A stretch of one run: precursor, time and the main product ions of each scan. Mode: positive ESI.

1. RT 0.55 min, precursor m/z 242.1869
84.0802|141
86.0963|63
105.0698|270
112.0761|55
113.1073|85
122.0966|388
125.0704|56
141.1026|178
152.1435|47
181.0974|288
197.1652|158
225.1595|668
226.1642|77
242.1873|999

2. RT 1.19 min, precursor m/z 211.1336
86.0977|67
100.0712|41
103.0523|91
112.0849|65
114.1010|42
115.0957|72
120.0798|999
124.1129|79
157.1089|265
166.0875|112
166.1287|47
168.1499|42
169.1298|155
183.1503|60

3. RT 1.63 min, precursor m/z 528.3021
86.0944|100
183.1489|490
199.1101|79
211.1428|481
217.1181|999
218.1191|86
244.1271|85
244.1664|72
312.1903|812
313.1932|120
318.1663|616
341.2233|128
525.3393|70
528.3046|669

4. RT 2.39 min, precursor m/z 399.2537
86.0951|140
110.0685|35
116.0678|35
120.0784|39
129.0995|37
143.1150|126
171.1084|88
183.1465|44
201.1183|97
211.1384|26
215.1344|104
229.1509|999
230.1538|70
348.2204|28

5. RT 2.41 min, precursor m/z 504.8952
104.0476|397
110.0650|487
120.0749|354
133.0247|253
150.0509|999
230.1272|429
269.0936|559
278.1363|679
296.1458|422
380.1526|379
397.1459|340
468.2477|459
485.2156|875
485.7164|536

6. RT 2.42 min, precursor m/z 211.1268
86.0892|114
87.0931|7
98.0514|58
114.0817|31
127.0774|11
138.1162|52
139.1192|8
153.0517|16
154.0607|106
155.0647|21
155.1418|34
183.1340|134
184.1363|9
211.1269|999

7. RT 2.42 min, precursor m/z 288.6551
86.0892|232
110.0618|999
111.0630|45
116.0607|728
117.0641|32
138.0538|46
161.0952|38
178.1188|242
183.1335|31
206.1118|36
223.1369|385
224.1402|38
251.1301|459
252.1320|51

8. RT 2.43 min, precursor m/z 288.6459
86.0863|261
95.0492|29
110.0583|999
111.0605|45
116.0570|785
117.0597|37
138.0501|38
161.0906|36
178.1133|204
183.1280|34
223.1299|454
224.1330|50
251.1217|512
252.1237|68

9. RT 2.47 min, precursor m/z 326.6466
84.0288|63
86.0806|356
130.0266|175
147.0497|217
169.1026|236
185.1309|397
191.1130|45
197.0932|159
211.1069|42
213.1212|174
227.0618|168
244.0853|999
245.0887|83
310.1573|134

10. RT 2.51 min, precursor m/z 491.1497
119.0162|22
120.0470|26
136.0376|267
137.0400|24
229.0908|999
230.0940|112
235.0786|111
263.0653|54
344.0861|32

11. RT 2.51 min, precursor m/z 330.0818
86.0719|147
102.0262|135
120.0471|235
130.0102|118
141.0616|144
143.0773|231
148.0182|217
169.0487|153
171.0639|169
194.0699|188
217.0724|568
227.0403|112
245.0453|999
268.0896|329

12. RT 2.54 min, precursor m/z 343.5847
112.0481|133
120.0394|100
127.0421|100
142.0486|347
155.0280|70
156.0407|180
169.0504|169
183.0865|58
186.0707|120
197.0353|86
214.0565|372
229.0759|999
230.0786|99
311.0759|106

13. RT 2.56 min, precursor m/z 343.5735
86.0636|226
110.0304|97
112.0441|215
116.0254|285
120.0356|92
127.0398|160
142.0439|347
156.0354|123
169.0446|151
186.0627|131
214.0505|323
229.0691|999
230.0692|127
311.0651|126

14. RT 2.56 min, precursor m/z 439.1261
86.0638|360
98.0228|45
116.0263|210
126.0075|37
183.0799|506
184.0830|56
211.0647|999
212.0674|110
229.0684|278
324.1065|546
325.1089|86
326.0846|341
327.0872|51
439.1260|657

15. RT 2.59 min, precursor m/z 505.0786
86.0579|57
136.0153|193
229.0532|999
230.0564|120
249.0497|111
277.0313|36

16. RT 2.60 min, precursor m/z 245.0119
98.0128|106
103.0033|17
120.0232|508
121.0254|32
130.9863|15
137.0056|11
152.9929|39
154.0004|357
155.0021|18
172.0305|41
217.0294|89
218.0327|12
245.0120|999

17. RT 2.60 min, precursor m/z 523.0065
116.0152|281
120.0234|544
136.0108|592
215.0356|104
217.0300|247
233.0172|357
245.0110|317
260.9988|691
262.0016|120
263.0133|507
360.0206|339
407.9971|526
408.9999|136
523.0062|999

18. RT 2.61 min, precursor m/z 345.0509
86.0535|215
110.0168|999
111.0188|60
116.0127|199
137.9984|65
165.9797|63
178.0457|303
183.0594|60
217.0429|57
223.0457|490
229.0418|564
230.0440|64
251.0265|749
252.0279|76

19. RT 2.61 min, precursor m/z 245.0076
83.9934|15
98.0110|78
103.0039|28
120.0215|688
121.0238|70
130.9839|44
152.9895|32
153.9975|359
155.0005|35
172.0277|44
189.0452|19
197.0278|15
217.0240|116
245.0077|999

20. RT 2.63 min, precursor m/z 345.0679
86.0580|250
110.0223|999
111.0238|53
116.0192|317
138.0053|72
165.9879|101
178.0553|300
183.0686|50
217.0526|50
223.0567|491
229.0530|464
230.0562|69
251.0386|684
252.0392|61

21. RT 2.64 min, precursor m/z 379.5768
84.0151|194
102.0192|517
118.0448|999
120.0392|380
143.0685|583
171.0535|471
199.0405|358
217.0583|902
227.0245|732
229.0397|370
245.0433|872
268.0732|681
326.0588|188
344.0639|778

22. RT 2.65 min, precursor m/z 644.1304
120.0392|113
127.0424|238
155.0276|261
199.0391|153
217.0583|152
227.0250|151
229.0402|106
229.0757|999
230.0791|113
344.0626|504
530.1144|576
531.1173|180
588.0992|331
589.1017|113

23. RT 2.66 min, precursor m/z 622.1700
116.0414|177
120.0506|175
136.0420|438
217.0801|497
235.0860|175
245.0682|585
246.0706|96
263.0737|239
360.1029|999
361.1065|217
479.1461|51
507.1348|101
523.1268|68
622.1700|63

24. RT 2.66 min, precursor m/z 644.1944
120.0502|110
127.0553|169
155.0426|195
217.0800|145
227.0470|116
229.0983|999
230.1018|112
245.0679|97
344.0973|477
345.1007|100
530.1671|654
531.1711|185
588.1580|412
589.1625|128

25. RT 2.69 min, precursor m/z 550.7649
127.0807|62
133.0533|55
136.0689|278
155.0735|195
183.1399|86
213.0768|98
217.1229|144
230.1022|999
231.1055|114
235.1323|164
245.1163|84
263.1259|91
337.2062|145
365.1998|185

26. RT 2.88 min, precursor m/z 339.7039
86.0968|296
116.0705|850
117.0746|56
156.0796|63
168.0839|69
183.0935|80
185.1079|192
195.0900|204
197.1071|58
212.1195|999
213.1219|134
223.0859|88
240.1136|62
325.2043|269

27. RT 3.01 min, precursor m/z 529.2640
130.0652|457
131.0681|43
158.0598|54
209.1077|27
227.1174|916
228.1201|133
229.1543|251
230.1580|38
255.1122|999
256.1147|145
283.1074|559
284.1113|94
299.1039|27
380.1604|104

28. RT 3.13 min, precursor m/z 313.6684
86.0952|106
116.0690|385
132.0556|110
160.0509|490
161.0538|103
178.0599|731
179.0610|77
188.0437|315
205.0703|121
206.0553|455
255.1240|70
273.1351|999
274.1388|94
301.1294|571

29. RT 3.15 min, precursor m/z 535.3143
180.1019|507
181.1049|72
182.1170|208
194.1160|228
195.1235|64
196.1697|77
237.1958|125
265.1911|334
266.1915|62
293.1863|999
294.1898|134
321.1798|201
418.2386|55
535.3137|87

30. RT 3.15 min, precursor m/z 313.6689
86.0978|94
116.0699|465
160.0504|386
178.0605|429
183.1521|52
188.0450|274
205.0708|55
206.0557|198
231.0876|38
273.1347|999
274.1382|121
277.2159|58
301.1297|441
302.1345|81

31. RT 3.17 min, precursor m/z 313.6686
86.0976|152
116.0705|571
118.0389|51
132.0557|93
154.1605|55
160.0503|292
178.0621|332
188.0431|252
198.1478|65
200.1653|98
206.0555|156
273.1356|999
274.1391|57
301.1302|426

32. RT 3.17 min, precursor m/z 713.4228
86.0959|42
120.0812|179
217.1355|165
229.1570|69
241.1550|62
245.1277|147
279.1698|120
326.2090|85
353.2282|73
360.1910|61
376.2251|50
473.2767|999
474.2791|288
713.4291|70

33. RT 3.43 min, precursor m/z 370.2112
86.0964|178
125.0187|86
160.0523|318
161.0585|84
178.0628|306
179.0630|84
183.1488|154
206.0549|169
229.1550|671
230.1611|91
273.1349|646
274.1361|182
301.1278|999
302.1300|119

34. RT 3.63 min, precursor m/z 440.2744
86.0973|183
104.1065|531
105.1092|41
124.9968|43
184.0730|812
185.0765|56
257.2124|81
281.1008|44
326.2106|53
341.1342|62
360.1457|44
363.1886|50
422.2640|71
440.2766|999

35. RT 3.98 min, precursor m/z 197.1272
84.9682|107
113.9620|107
124.1079|76
125.0713|98
141.1361|63
154.0836|72
156.0467|76
156.9557|104
162.9801|63
164.0225|95
169.1332|72
170.0511|63
170.1398|66
197.1282|999

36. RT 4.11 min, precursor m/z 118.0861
76.9335|54
118.0862|999

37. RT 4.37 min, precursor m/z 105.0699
79.0542|102
105.0704|999

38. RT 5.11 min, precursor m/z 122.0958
79.0543|164
103.0539|41
105.0479|47
105.0706|999
113.9538|65
122.0957|407

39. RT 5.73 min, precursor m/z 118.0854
76.9296|48
92.9454|69
94.9431|131
118.0858|999

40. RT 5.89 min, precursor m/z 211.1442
86.0952|138
87.0991|44
98.0600|92
131.9324|68
132.9269|55
138.0729|55
138.1333|57
152.1165|61
154.0562|68
155.1572|64
183.1472|101
185.1756|66
211.1454|999

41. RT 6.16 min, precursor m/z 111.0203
78.9991|521
79.9962|178
87.0035|165
88.0042|980
97.0096|999
98.0004|435
100.9542|80
105.0235|147
106.0130|417
111.0218|178

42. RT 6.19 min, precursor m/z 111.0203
78.9981|263
83.9964|146
87.0006|122
88.0037|746
89.0024|132
97.0089|999
100.9942|97
106.0146|395

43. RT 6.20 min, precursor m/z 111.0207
77.9976|148
79.0004|157
79.9964|82
88.0047|999
97.0089|496
98.0008|195
100.0118|107
100.0753|91
106.0149|135

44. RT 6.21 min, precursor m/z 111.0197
79.0002|348
80.0630|80
83.9983|99
87.0039|72
88.0039|999
93.0017|55
94.0016|75
97.0097|400
97.9997|106
99.0132|48
100.0161|171
106.0161|191
111.0188|39

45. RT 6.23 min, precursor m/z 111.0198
77.9972|130
78.9988|165
79.9945|77
83.9979|179
87.0037|88
88.0037|999
90.0002|113
96.0089|77
97.0100|552
98.0090|134
106.0149|176
107.0110|120

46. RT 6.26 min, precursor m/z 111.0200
78.9990|195
87.0041|110
88.0041|999
89.0014|260
93.0007|221
96.0085|130
97.0093|649
98.0024|136
99.0150|107
100.0103|97
101.0121|230
106.0144|260
109.0207|149
111.0197|97

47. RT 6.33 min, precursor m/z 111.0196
77.9958|98
79.0000|706
83.9977|101
85.9938|51
87.0040|86
88.0033|999
88.9540|98
88.9975|168
91.9902|98
94.0003|129
97.0109|929
98.0005|246
106.0087|129

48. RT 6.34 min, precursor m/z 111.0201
78.9998|637
82.9961|107
88.0040|427
89.0028|306
92.0025|39
92.0160|39
96.0081|181
97.0094|999
98.0005|224
100.0149|71
106.0146|291

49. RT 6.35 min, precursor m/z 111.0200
78.9986|960
79.9956|167
83.9953|128
88.0037|876
89.0019|407
96.9614|100
97.0086|999
98.0045|67
102.9557|167
106.0116|123

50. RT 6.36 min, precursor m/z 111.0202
78.9984|385
79.9971|157
83.9958|135
84.0466|56
87.0062|247
87.9893|144
88.0051|999
89.0027|58
92.9980|88
97.0078|282
98.0073|77
98.9972|112

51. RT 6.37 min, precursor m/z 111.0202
78.0008|113
78.9969|318
83.9951|110
87.0005|135
88.0043|875
89.0011|183
96.0088|95
97.0086|999
98.0126|121
98.0938|95
100.0123|91
106.0148|91
107.0077|110
111.0200|106

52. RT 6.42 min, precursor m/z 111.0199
78.9990|430
83.9906|64
84.9971|95
87.0021|119
88.0039|999
89.0017|207
97.0079|660
97.9986|129
106.0119|112

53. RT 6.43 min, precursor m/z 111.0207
78.9995|430
88.0037|350
89.0012|154
94.1198|51
97.0100|999
98.0000|350
106.0150|145
109.0118|126

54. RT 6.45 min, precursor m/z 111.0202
77.9994|48
78.9969|74
83.9967|72
88.0040|999
92.9014|48
96.0104|63
97.0087|275
98.0062|217
106.0139|67
108.8633|41
111.0238|85

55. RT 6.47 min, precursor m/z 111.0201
78.9983|741
79.9965|299
87.0014|268
87.0687|402
88.0060|536
92.9992|175
94.0000|381
95.9969|216
96.0088|227
97.0080|999
100.0166|587
106.0145|247

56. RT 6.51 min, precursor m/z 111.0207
78.9995|237
79.9965|70
83.9977|68
87.0052|99
88.0049|999
89.0000|114
93.0008|161
97.0100|541
97.9832|70
98.0048|148
98.9976|57
100.0068|60
106.0142|164
107.0133|86

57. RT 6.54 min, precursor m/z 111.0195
78.9987|328
79.9970|87
83.9982|134
88.0032|859
91.0048|75
93.0115|84
97.0099|999
106.0139|67

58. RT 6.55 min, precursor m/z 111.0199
78.0005|228
78.9982|920
87.0031|440
88.0040|999
91.0055|283
97.0087|700
98.0042|268
98.9958|189
101.9486|236
107.0128|228
111.0185|433

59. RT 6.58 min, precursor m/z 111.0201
78.9983|148
79.9972|66
83.9963|84
87.0023|74
88.0034|999
89.0017|253
97.0049|217
98.0037|235

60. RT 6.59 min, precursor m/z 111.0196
78.9991|196
80.0008|62
83.9970|146
84.9967|84
88.0040|999
92.0472|40
93.0006|124
93.9984|57
97.0103|285
97.0658|50
98.0021|183
99.9416|87
100.0076|52
106.0140|59

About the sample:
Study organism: Homo sapiens
Mass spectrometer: maXis
Material: culture supernatant
Method: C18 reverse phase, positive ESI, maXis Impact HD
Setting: aerobic
Strain: Staphylococcus capitis SK14
Extract: SPE, 100% methanol elution
Medium: tryptic soy broth
Project: HMP cultures full set
Repository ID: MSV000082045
